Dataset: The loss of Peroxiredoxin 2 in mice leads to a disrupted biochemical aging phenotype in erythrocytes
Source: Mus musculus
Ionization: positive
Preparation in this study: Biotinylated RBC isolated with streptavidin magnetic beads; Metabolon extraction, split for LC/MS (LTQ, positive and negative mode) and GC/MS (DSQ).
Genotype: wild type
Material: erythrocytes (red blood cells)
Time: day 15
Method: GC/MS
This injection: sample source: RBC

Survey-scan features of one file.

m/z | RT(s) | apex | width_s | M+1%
100.1 | 199 | 3.9e5 | 2 | 15
143.1 | 201 | 3.5e5 | 1 | -
131.1 | 202 | 4.2e5 | 1 | -
204.2 | 202 | 2.9e5 | 1 | -
147.1 | 202 | 9.0e6 | 1 | 18
203.2 | 202 | 1.1e6 | 1 | -
66.1 | 202 | 8.9e5 | 1 | -
114.1 | 202 | 4.4e5 | 1 | -
146.1 | 202 | 4.2e5 | 1 | -
170.1 | 203 | 4.7e5 | 1 | 8
120.0 | 203 | 3.8e5 | 1 | -
58.1 | 203 | 1.1e7 | 1 | -
101.1 | 203 | 8.2e6 | 1 | -
86.1 | 203 | 3.9e6 | 1 | 6
72.1 | 203 | 2.7e6 | 2 | -
56.1 | 203 | 8.8e5 | 2 | -
115.2 | 204 | 7.0e5 | 1 | -
131.1 | 204 | 4.2e5 | 1 | -
64.5 | 204 | 3.7e5 | 1 | -
73.0 | 205 | 2.5e7 | 2 | 12
70.0 | 205 | 1.9e7 | 1 | 7
144.1 | 205 | 1.2e7 | 1 | 12
159.1 | 205 | 7.5e6 | 1 | 15
116.1 | 205 | 5.0e6 | 1 | 9
102.1 | 205 | 4.3e6 | 1 | 14
69.1 | 205 | 3.3e6 | 1 | -
158.1 | 205 | 2.8e6 | 1 | -
59.1 | 205 | 1.9e6 | 1 | -
143.1 | 205 | 1.3e6 | 2 | -
68.1 | 205 | 1.2e6 | 1 | -
100.1 | 205 | 1.1e6 | 2 | -
61.1 | 205 | 5.8e5 | 1 | 8
55.1 | 205 | 5.5e5 | 2 | -
60.1 | 205 | 4.5e5 | 1 | -
142.1 | 205 | 3.9e5 | 2 | -
54.1 | 205 | 2.8e5 | 3 | -
57.1 | 205 | 4.4e5 | 3 | -
130.1 | 207 | 3.8e6 | 1 | 15
158.1 | 207 | 8.9e5 | 1 | -
173.1 | 210 | 1.7e6 | 2 | -
72.1 | 210 | 1.4e6 | 2 | -
58.2 | 210 | 6.5e5 | 1 | -
172.2 | 210 | 5.9e5 | 2 | -
116.1 | 210 | 5.1e5 | 1 | -
188.2 | 210 | 4.2e5 | 7 | -
171.1 | 210 | 3.1e5 | 1 | -
174.1 | 210 | 2.2e7 | 1 | 16
73.0 | 210 | 1.6e7 | 1 | 8
100.1 | 210 | 1.5e7 | 1 | 11
59.1 | 210 | 5.4e6 | 1 | 7
86.0 | 210 | 3.3e6 | 1 | 13
130.0 | 210 | 2.1e6 | 1 | -
99.2 | 210 | 1.3e6 | 1 | -
189.2 | 210 | 8.6e5 | 1 | -
117.0 | 210 | 8.6e5 | 1 | -
171.9 | 210 | 7.5e5 | 2 | -
131.1 | 210 | 6.9e5 | 1 | -
114.1 | 210 | 6.1e5 | 1 | -
172.4 | 210 | 4.6e5 | 2 | -
79.7 | 210 | 3.8e5 | 1 | -
115.1 | 210 | 2.9e5 | 1 | -
56.1 | 211 | 1.4e7 | 1 | 4
71.1 | 211 | 6.2e6 | 1 | -
113.1 | 211 | 4.8e6 | 1 | -
70.1 | 211 | 2.0e6 | 1 | -
54.1 | 211 | 7.1e5 | 1 | -
112.2 | 211 | 6.3e5 | 1 | -
85.1 | 211 | 3.2e5 | 3 | -
111.5 | 211 | 3.1e5 | 2 | -
163.1 | 212 | 1.5e6 | 1 | 10
151.1 | 212 | 3.1e5 | 1 | 16
170.1 | 213 | 3.3e5 | 2 | -
171.1 | 213 | 2.7e6 | 1 | -
172.1 | 213 | 6.6e5 | 2 | -
64.0 | 213 | 3.8e5 | 2 | -
69.1 | 213 | 6.3e5 | 2 | -
140.7 | 213 | 4.1e5 | 2 | -
73.0 | 214 | 8.2e7 | 1 | 7
144.1 | 214 | 7.2e7 | 1 | 12
158.1 | 214 | 2.2e7 | 1 | 13
59.1 | 214 | 1.0e7 | 1 | 9
102.1 | 214 | 4.5e6 | 1 | 10
70.1 | 214 | 4.4e6 | 1 | -
100.1 | 214 | 3.8e6 | 1 | -
142.2 | 214 | 3.6e6 | 1 | -
143.0 | 214 | 3.2e6 | 1 | -
58.1 | 214 | 2.3e6 | 1 | -
86.1 | 214 | 2.2e6 | 1 | -
57.1 | 214 | 2.1e6 | 1 | -
56.1 | 214 | 2.0e6 | 1 | -
98.1 | 214 | 1.9e6 | 1 | -
55.1 | 214 | 1.6e6 | 1 | -
157.1 | 214 | 1.5e6 | 1 | -
71.1 | 214 | 1.4e6 | 1 | -
156.3 | 214 | 1.4e6 | 1 | -
114.1 | 214 | 1.3e6 | 1 | -
84.1 | 214 | 1.1e6 | 1 | -
64.5 | 214 | 8.9e5 | 1 | 7
101.1 | 214 | 8.8e5 | 1 | -
128.1 | 214 | 8.5e5 | 1 | -
141.3 | 214 | 7.9e5 | 1 | -
173.2 | 214 | 7.1e5 | 2 | -
116.1 | 214 | 6.3e5 | 1 | 11
130.1 | 214 | 5.3e5 | 1 | -
99.2 | 214 | 4.2e5 | 1 | -
115.1 | 214 | 3.7e5 | 1 | -
68.1 | 214 | 3.6e5 | 1 | -
54.1 | 214 | 3.6e5 | 1 | -
140.1 | 214 | 3.5e5 | 2 | -
87.1 | 214 | 3.5e5 | 1 | -
85.1 | 214 | 3.2e5 | 1 | -
53.1 | 214 | 3.0e5 | 1 | -
206.6 | 217 | 3.1e5 | 3 | -
72.0 | 219 | 4.9e6 | 1 | -
87.1 | 219 | 3.5e6 | 1 | 5
58.1 | 219 | 2.8e6 | 1 | -
74.1 | 219 | 7.0e5 | 2 | -
86.3 | 219 | 4.6e5 | 1 | -
55.1 | 219 | 3.0e5 | 2 | -
75.0 | 220 | 7.2e5 | 4 | -
130.1 | 220 | 4.1e6 | 1 | 15
59.1 | 220 | 6.5e5 | 2 | -
73.0 | 220 | 5.9e6 | 2 | -
158.2 | 220 | 8.2e5 | 2 | 16
129.2 | 220 | 4.1e5 | 2 | -
116.1 | 220 | 3.3e5 | 1 | -
281.1 | 222 | 1.9e6 | 1 | 28
86.1 | 222 | 4.2e6 | 1 | 7
58.1 | 222 | 5.9e5 | 1 | -
85.1 | 222 | 3.6e5 | 1 | -
73.0 | 223 | 6.3e6 | 1 | 8
221.1 | 223 | 5.3e6 | 1 | 25
263.2 | 223 | 7.9e5 | 1 | 26
133.1 | 223 | 5.1e5 | 1 | 12
220.3 | 223 | 4.9e5 | 1 | -
175.1 | 223 | 3.4e5 | 1 | -
191.1 | 223 | 3.1e5 | 2 | -
189.1 | 223 | 3.1e5 | 1 | -
72.1 | 223 | 7.9e5 | 1 | -
205.1 | 223 | 4.2e5 | 1 | -
219.8 | 223 | 3.9e5 | 2 | -
206.2 | 223 | 2.8e5 | 1 | -
115.1 | 233 | 2.3e6 | 2 | 8
100.1 | 233 | 6.7e5 | 2 | -
114.2 | 233 | 4.5e5 | 1 | -
58.1 | 233 | 1.6e7 | 1 | 4
86.1 | 233 | 6.0e6 | 1 | 7
72.1 | 233 | 4.4e6 | 1 | -
183.1 | 233 | 2.5e6 | 1 | 6
69.0 | 233 | 2.4e6 | 2 | -
56.1 | 233 | 2.2e6 | 2 | -
126.0 | 233 | 2.0e6 | 1 | 9
57.1 | 233 | 1.2e6 | 2 | -
85.1 | 233 | 1.1e6 | 1 | -
198.2 | 233 | 7.9e5 | 1 | 10
169.1 | 233 | 7.8e5 | 1 | -
78.0 | 233 | 6.7e5 | 2 | 8
70.1 | 233 | 6.4e5 | 2 | -
71.1 | 233 | 6.1e5 | 1 | -
115.2 | 235 | 5.0e5 | 2 | -
75.1 | 237 | 8.4e5 | 1 | -
129.1 | 237 | 5.2e5 | 1 | 9
157.1 | 237 | 3.7e5 | 1 | 10
125.4 | 242 | 2.9e5 | 1 | -
72.1 | 242 | 2.8e6 | 1 | -
86.2 | 242 | 7.7e5 | 1 | -
58.1 | 242 | 7.3e5 | 1 | -
56.1 | 242 | 5.8e5 | 1 | -
126.2 | 242 | 5.4e5 | 1 | 16
70.1 | 242 | 2.9e5 | 1 | -
125.9 | 242 | 9.0e5 | 1 | 9
71.2 | 242 | 3.0e5 | 2 | -
131.1 | 245 | 1.4e6 | 1 | -
221.1 | 245 | 7.9e5 | 1 | -
158.0 | 245 | 7.7e5 | 1 | 17
115.0 | 245 | 3.6e5 | 1 | -
71.2 | 245 | 3.2e5 | 2 | -
73.0 | 245 | 2.2e7 | 1 | 8
147.1 | 245 | 1.7e7 | 1 | 14
174.1 | 245 | 3.7e6 | 1 | 15
262.2 | 245 | 3.7e6 | 1 | 28
151.1 | 245 | 3.3e6 | 1 | 12
77.0 | 245 | 2.6e6 | 1 | 9
100.0 | 245 | 1.9e6 | 1 | 12
72.0 | 245 | 1.8e6 | 2 | -
266.2 | 245 | 1.4e6 | 1 | 26
146.0 | 245 | 1.2e6 | 2 | -
59.1 | 245 | 6.4e5 | 1 | 10
145.2 | 245 | 6.3e5 | 1 | -
168.0 | 245 | 5.8e5 | 2 | 18
133.0 | 245 | 5.7e5 | 1 | -
150.1 | 245 | 4.6e5 | 1 | -
117.0 | 245 | 4.5e5 | 1 | -
76.1 | 245 | 4.3e5 | 1 | -
135.1 | 245 | 4.1e5 | 1 | -
224.1 | 245 | 3.2e5 | 1 | 19
132.0 | 245 | 3.2e5 | 1 | -
192.2 | 245 | 3.1e5 | 4 | -
189.1 | 245 | 3.0e5 | 1 | -
222.2 | 245 | 2.9e5 | 1 | -
